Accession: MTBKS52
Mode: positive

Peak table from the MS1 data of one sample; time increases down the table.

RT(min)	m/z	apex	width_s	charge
17.25	576.544	3.4e1	5	-
17.25	635.629	2.5e1	3	-
17.25	658.597	2.4e1	6	-
17.25	326.885	1.4e1	6	-
17.25	147.942	1.1e1	4	-
17.25	480.449	9.1e0	3	-
17.25	112.118	7.3e0	4	-
17.26	714.664	2.1e1	4	-
17.26	570.465	1.9e1	4	-
17.26	698.659	1.9e1	5	-
17.26	642.604	1.9e1	6	-
17.26	112.088	1.6e1	6	-
17.26	673.631	1.6e1	9	-
17.26	669.624	1.4e1	3	-
17.26	518.454	1.3e1	5	-
17.27	644.617	3.3e1	5	-
17.27	688.663	2.6e1	4	-
17.27	716.688	2.2e1	5	-
17.27	105.958	1.2e1	3	-
17.27	136.022	1.1e1	10	-
17.27	500.521	8.1e0	3	-
17.28	487.366	3.6e1	14	-
17.28	690.678	2.2e1	3	-
17.28	506.469	2.0e1	6	-
17.28	612.651	1.9e1	4	-
17.28	587.518	1.9e1	3	-
17.28	751.526	1.3e1	4	-
17.28	259.150	1.2e1	5	-
17.29	582.590	3.6e1	2	-
17.30	603.561	3.3e1	6	-
17.30	593.581	3.3e1	9	-
17.30	609.627	3.0e1	4	-
17.30	607.600	2.9e1	4	-
17.30	586.533	2.3e1	9	-
17.30	712.667	1.2e1	5	-
17.30	722.554	6.1e0	3	-
17.31	399.311	3.7e1	8	-
17.31	638.649	3.5e1	6	-
17.31	665.683	1.6e1	5	-
17.31	593.463	1.2e1	4	-
17.32	646.619	3.6e1	11	-
17.32	701.662	1.2e1	4	-
17.32	228.199	1.1e1	7	-
17.33	554.564	3.4e1	3	-
17.33	512.511	2.2e1	5	-
17.33	551.542	2.1e1	6	-
17.33	561.518	1.9e1	8	-
17.33	657.604	1.3e1	5	-
17.33	533.466	1.3e1	3	-
17.33	171.147	8.1e0	3	-
17.34	656.618	2.4e1	3	-
17.34	519.457	1.3e1	9	-
17.34	112.085	1.0e1	6	-
17.34	304.985	1.8e1	6	-
17.34	469.920	9.1e0	7	-
17.35	636.634	3.3e1	2	-
17.35	576.549	3.3e1	4	-
17.35	631.590	2.0e1	3	-
17.35	726.709	1.0e1	4	-
17.35	528.553	9.1e0	3	-
17.35	713.665	8.1e0	6	-
17.36	616.579	3.4e1	6	-
17.36	158.971	2.0e1	8	-
17.37	554.554	3.7e1	6	-
17.37	265.969	3.3e1	7	-
17.37	510.507	2.7e1	6	-
17.37	553.549	2.4e1	4	-
17.37	560.507	2.2e1	4	-
17.37	729.705	1.1e1	5	-
17.38	568.581	3.1e1	5	-
17.38	339.349	2.6e1	5	-
17.38	526.533	2.6e1	7	-
17.38	111.018	1.1e1	5	-
17.39	506.458	1.9e1	5	-
17.39	629.583	1.9e1	4	-
17.39	571.481	1.5e1	5	-
17.39	540.550	3.7e1	7	-
17.39	579.564	3.4e1	8	-
17.39	565.541	2.9e1	4	-
17.39	621.605	2.4e1	3	-
17.39	666.563	7.3e0	3	-
17.39	112.019	7.1e0	10	-
17.40	550.533	3.5e1	10	-
17.40	607.586	3.2e1	8	-
17.40	146.983	3.2e1	7	-
17.40	548.514	3.2e1	9	-
17.40	574.534	2.6e1	5	-
17.40	534.511	1.8e1	4	-
17.41	520.485	2.7e1	8	-
17.41	512.523	2.5e1	6	-
17.41	539.528	2.0e1	8	-
17.41	391.297	1.8e1	7	-
17.41	544.475	1.5e1	4	-
17.41	170.100	1.2e1	5	-
17.41	124.088	1.1e1	6	-
17.42	621.619	3.7e1	5	-
17.42	662.644	3.5e1	6	-
17.42	619.586	2.7e1	4	-
17.42	603.555	2.7e1	3	-
17.42	642.605	1.9e1	5	-
17.42	621.433	1.9e1	4	-
17.42	490.429	1.3e1	6	-
17.43	644.615	2.6e1	4	-
17.43	443.340	2.3e1	5	-
17.43	215.128	2.3e1	9	-
17.43	535.509	2.0e1	6	-
17.43	684.628	1.7e1	4	-
17.43	700.653	1.6e1	7	-
17.43	927.251	7.1e0	5	-
17.44	617.575	2.3e1	12	-
17.45	674.650	2.7e1	4	-
17.45	698.646	1.6e1	4	-
17.45	545.480	1.6e1	5	-
17.45	147.932	1.2e1	6	-
17.45	669.744	8.1e0	5	-
17.45	532.483	2.0e1	3	-
17.45	614.573	1.4e1	3	-
17.45	250.181	8.4e0	5	-
17.45	438.374	5.1e0	4	-
17.46	558.499	2.2e1	7	-
17.46	103.959	2.1e1	14	-
17.46	561.505	2.0e1	4	-
17.46	712.631	1.3e1	4	-
17.46	705.759	8.5e0	6	-
17.47	589.541	3.2e1	7	-
17.47	590.553	3.1e1	4	-
17.47	588.541	3.0e1	3	-
17.47	536.513	2.7e1	3	-
17.47	509.487	1.6e1	5	-
17.47	149.932	1.1e1	9	-
17.48	644.604	3.2e1	7	-
17.48	524.513	3.0e1	5	-
17.48	647.634	2.4e1	11	-
17.48	702.691	1.9e1	4	-
17.48	528.544	1.8e1	7	-
17.48	583.592	1.7e1	6	-
17.48	744.723	1.1e1	6	-
17.49	548.503	2.7e1	7	-
17.49	633.617	2.4e1	8	-
17.49	657.618	1.6e1	5	-
17.49	359.240	1.2e1	4	-
17.49	733.586	1.1e1	7	-
17.50	577.553	2.4e1	8	-
17.50	589.550	2.3e1	6	-
17.50	494.470	1.2e1	5	-
17.50	265.969	3.0e1	6	-
17.50	563.529	2.8e1	4	-
17.50	619.601	2.8e1	6	-
17.50	567.563	2.6e1	8	-
17.50	649.654	2.2e1	4	-
17.50	229.144	1.7e1	6	-
17.50	105.962	1.2e1	4	-
17.50	197.976	1.1e1	3	-
17.50	667.706	8.8e0	4	-
17.51	610.625	3.6e1	7	1
17.52	413.267	2.4e1	4	-
17.52	583.606	1.9e1	7	-
17.52	720.751	1.4e1	5	-
17.53	615.561	2.6e1	5	-
17.53	536.511	2.6e1	3	-
17.53	639.651	2.1e1	5	-
17.53	557.591	6.1e0	3	-
17.54	568.569	3.4e1	5	-
17.54	217.109	2.9e1	7	-
17.54	506.466	2.0e1	5	-
17.54	584.639	1.0e1	3	-
17.55	562.527	3.4e1	5	-
17.55	577.545	3.2e1	3	-
17.55	595.598	2.3e1	2	-
17.55	649.552	1.2e1	4	-
17.56	604.581	3.5e1	6	-
17.56	672.645	3.0e1	3	-
17.56	588.549	2.8e1	3	-
17.56	527.427	1.0e1	4	-
17.56	631.605	2.4e1	4	-
17.56	640.603	2.4e1	3	-
17.56	658.623	2.1e1	3	-
17.56	641.579	2.1e1	5	-
17.57	596.605	3.1e1	5	-
17.57	616.584	2.8e1	6	-
17.57	574.526	2.5e1	3	-
17.57	597.617	1.2e1	3	-
17.58	128.141	1.5e1	3	-
17.59	632.600	3.4e1	6	-
17.59	498.497	2.1e1	6	-
17.59	661.653	1.7e1	5	-
17.59	487.372	1.6e1	5	-
17.59	714.667	1.4e1	7	-
17.60	129.987	3.2e1	4	-
17.60	482.482	1.3e1	8	-
17.60	529.446	1.0e1	2	-
17.61	401.940	2.6e1	7	-
17.61	145.988	2.5e1	8	-
17.61	563.525	2.4e1	5	-
17.61	326.885	2.2e1	5	-
17.61	629.558	2.0e1	4	-
17.61	511.502	1.3e1	5	-
17.61	660.636	3.5e1	4	-
17.61	600.550	2.7e1	8	-
17.61	560.512	1.9e1	11	-
17.61	573.520	1.6e1	4	-
17.61	229.139	1.4e1	5	-
17.61	717.702	9.1e0	6	-
17.62	700.674	1.8e1	4	-
17.62	147.987	1.3e1	7	-
17.62	742.719	1.2e1	6	-
17.63	634.881	3.6e1	7	-
17.63	469.928	3.4e1	7	-
17.63	666.682	2.9e1	6	-
17.63	695.671	1.9e1	5	-
17.63	611.503	1.5e1	4	-
17.64	702.869	3.3e1	5	-
17.64	129.990	2.8e1	7	-
17.64	802.796	2.7e1	6	-
17.64	614.556	2.1e1	8	-
17.64	673.899	1.8e1	5	-
17.65	674.657	2.7e1	5	-
17.65	537.907	2.2e1	10	-
17.65	673.631	1.9e1	4	-
17.65	675.673	1.5e1	4	-
17.66	654.602	2.6e1	6	-
17.66	704.657	2.4e1	6	-
17.66	559.502	2.2e1	4	-
17.66	598.826	1.2e1	4	-
17.67	652.660	3.5e1	6	-
17.67	627.552	3.1e1	4	-
17.67	633.609	2.9e1	7	-
17.67	413.281	2.6e1	6	-
17.67	631.580	2.5e1	4	-
17.67	605.910	2.4e1	6	-
17.67	575.523	2.1e1	10	-
17.67	549.517	1.9e1	3	-
17.67	406.342	1.5e1	6	-
17.67	538.542	3.2e1	4	-
17.67	602.559	2.8e1	12	-
17.67	672.648	2.2e1	7	-
17.67	647.618	2.1e1	4	-
17.67	545.468	2.0e1	4	-
17.67	701.664	1.6e1	6	-
17.67	498.514	1.1e1	5	-
17.67	691.586	9.9e0	5	-
17.67	818.741	9.1e0	4	-
17.68	630.587	3.1e1	10	-
17.68	539.532	1.9e1	7	-
17.68	870.771	1.7e1	4	-
17.68	242.929	1.2e1	4	-
17.69	577.545	3.1e1	6	-
17.69	678.686	2.2e1	4	-
17.69	124.084	1.1e1	5	-
17.70	617.575	2.8e1	6	-
17.70	659.631	1.7e1	6	-
17.70	229.140	1.6e1	8	-
17.70	500.519	8.9e0	5	-
17.70	124.090	8.3e0	6	-
17.71	588.539	3.7e1	6	-
17.71	591.554	3.4e1	6	-
17.71	507.463	1.2e1	5	-
17.72	603.558	3.5e1	8	-
17.72	644.609	3.4e1	5	-
17.72	655.585	2.5e1	4	-
17.72	708.699	1.6e1	2	-
17.72	494.458	1.5e1	7	-
17.72	391.282	1.2e1	6	-
17.72	565.550	2.7e1	8	-
17.72	589.549	2.4e1	6	-
17.72	215.132	1.9e1	7	-
17.73	607.592	3.3e1	5	-
17.73	688.664	2.8e1	6	-
17.73	680.709	2.6e1	4	-
17.73	583.585	2.0e1	6	-
17.73	546.503	1.8e1	4	-
17.73	535.498	1.7e1	3	-
17.73	569.588	1.6e1	8	-
17.74	579.565	3.0e1	8	-
17.74	540.540	2.9e1	5	-
17.74	331.211	1.1e1	3	-
17.74	503.442	1.1e1	3	-
17.74	491.435	9.4e0	4	-
17.75	273.171	3.4e1	6	-
17.75	549.504	3.3e1	5	-
17.75	362.935	3.0e1	4	-
17.75	597.610	2.6e1	4	-
17.75	637.635	2.5e1	4	-
17.75	523.498	2.4e1	4	-
17.76	548.515	2.9e1	6	-
17.76	524.507	2.6e1	5	-
17.76	560.508	2.5e1	4	-
17.76	129.993	2.2e1	3	-
17.76	612.653	2.0e1	3	-
17.76	401.955	2.0e1	4	-
17.76	469.921	2.0e1	5	-
17.77	664.668	3.6e1	6	-
17.77	581.569	3.0e1	3	-
17.77	561.513	2.3e1	4	-
17.78	536.517	3.3e1	4	-
17.78	591.572	2.7e1	5	-
17.83	495.805	3.7e1	5	-
17.83	126.968	3.4e1	9	-
17.83	475.723	2.7e1	4	-
17.84	354.834	3.2e1	3	-
17.84	163.997	1.9e1	3	-
17.84	456.755	1.4e1	4	-
17.85	158.001	2.3e1	4	-
17.85	506.726	1.1e1	5	-
17.86	328.882	2.3e1	3	-
17.88	396.740	3.4e1	4	-
17.88	353.834	3.3e1	3	-
17.89	129.954	2.4e1	3	-
17.89	429.738	1.9e1	5	-
17.90	490.808	1.2e1	5	-
17.91	432.815	7.1e0	3	-
17.92	110.522	3.3e1	8	-
17.92	163.987	2.0e1	5	-
17.92	321.889	1.2e1	5	-
17.93	262.862	2.7e1	8	-
17.93	323.854	7.1e0	3	-
17.94	117.934	2.6e1	7	-
17.94	180.993	2.4e1	7	-
17.94	109.019	1.5e1	5	-
17.94	122.964	1.0e1	4	-
17.94	262.868	2.9e1	9	-
17.94	497.728	1.2e1	6	-
17.94	334.797	9.1e0	5	-
17.95	102.510	1.1e1	3	-
17.96	144.980	3.0e1	9	-
17.97	451.772	1.9e1	5	-
17.98	110.520	3.3e1	7	-
17.98	127.454	2.4e1	5	-
17.98	136.465	1.5e1	6	-
17.98	642.638	1.4e1	5	-
17.98	148.473	1.1e1	7	-
17.99	146.977	2.2e1	4	-
17.99	127.459	1.4e1	10	-
17.99	108.963	1.1e1	5	-
18.00	263.874	3.3e1	9	-
18.00	449.802	1.6e1	5	-
18.00	103.956	7.1e0	3	-
18.00	410.795	1.3e1	4	-
18.00	185.919	1.3e1	9	-
18.00	538.725	1.2e1	5	-
18.00	125.963	1.1e1	6	-
18.00	130.012	9.1e0	4	-
18.00	208.425	8.1e0	7	-
18.01	247.865	2.2e1	4	-
18.01	163.991	1.3e1	6	-
18.02	149.954	3.3e1	8	-
18.02	131.975	2.3e1	7	-
18.02	218.874	1.4e1	5	-
18.02	481.713	1.3e1	5	-
18.02	129.961	1.3e1	7	-
18.02	186.420	8.1e0	3	-
18.02	490.793	4.1e0	5	-
18.02	119.960	3.0e0	4	-
18.03	199.993	1.6e1	5	-
18.03	137.970	1.3e1	3	-
18.03	113.017	6.1e0	4	-
18.03	138.960	5.1e0	6	-
18.04	480.727	3.5e1	7	-
18.04	285.887	1.9e1	6	-
18.04	361.810	1.7e1	7	-
18.05	148.477	1.3e1	4	-
18.05	272.907	1.2e1	5	-
18.05	187.964	1.0e1	5	-
18.05	169.976	3.3e1	4	-
18.05	125.470	1.1e1	3	-
18.05	102.013	9.1e0	6	-
18.05	316.802	8.9e0	3	-
18.05	375.809	7.2e0	5	-
18.06	598.650	8.1e0	8	-
18.06	643.623	6.1e0	4	-
18.07	104.959	2.1e0	6	-
18.08	276.897	3.5e1	10	-
18.08	512.825	2.6e1	6	-
18.08	291.869	1.5e1	6	-
18.08	131.933	1.1e1	6	-
18.08	107.961	4.1e0	5	-
18.10	303.892	3.6e1	5	-
18.10	420.768	8.1e0	5	-
18.10	115.965	2.8e1	5	-
18.10	141.000	1.6e1	9	-
18.11	144.983	1.9e1	7	-
18.11	117.964	1.1e1	2	-
18.11	330.791	1.1e1	2	-
18.12	112.021	1.9e1	5	-
18.12	136.462	1.1e1	6	-
18.12	319.814	7.1e0	4	-
18.13	247.869	2.1e1	3	-
18.13	669.609	5.1e0	5	-
18.14	318.805	2.8e1	9	-
18.14	512.838	1.8e1	7	-
18.15	581.672	9.1e0	3	-
18.16	410.782	7.1e0	3	-
18.16	244.868	2.6e1	3	-
18.16	294.858	7.1e0	3	-
18.17	112.958	2.2e1	2	-
18.17	158.004	1.2e1	4	-
18.17	270.889	1.1e1	6	-
18.17	110.519	9.1e0	5	-
18.17	320.828	4.1e0	5	-
18.17	148.467	4.1e0	3	-
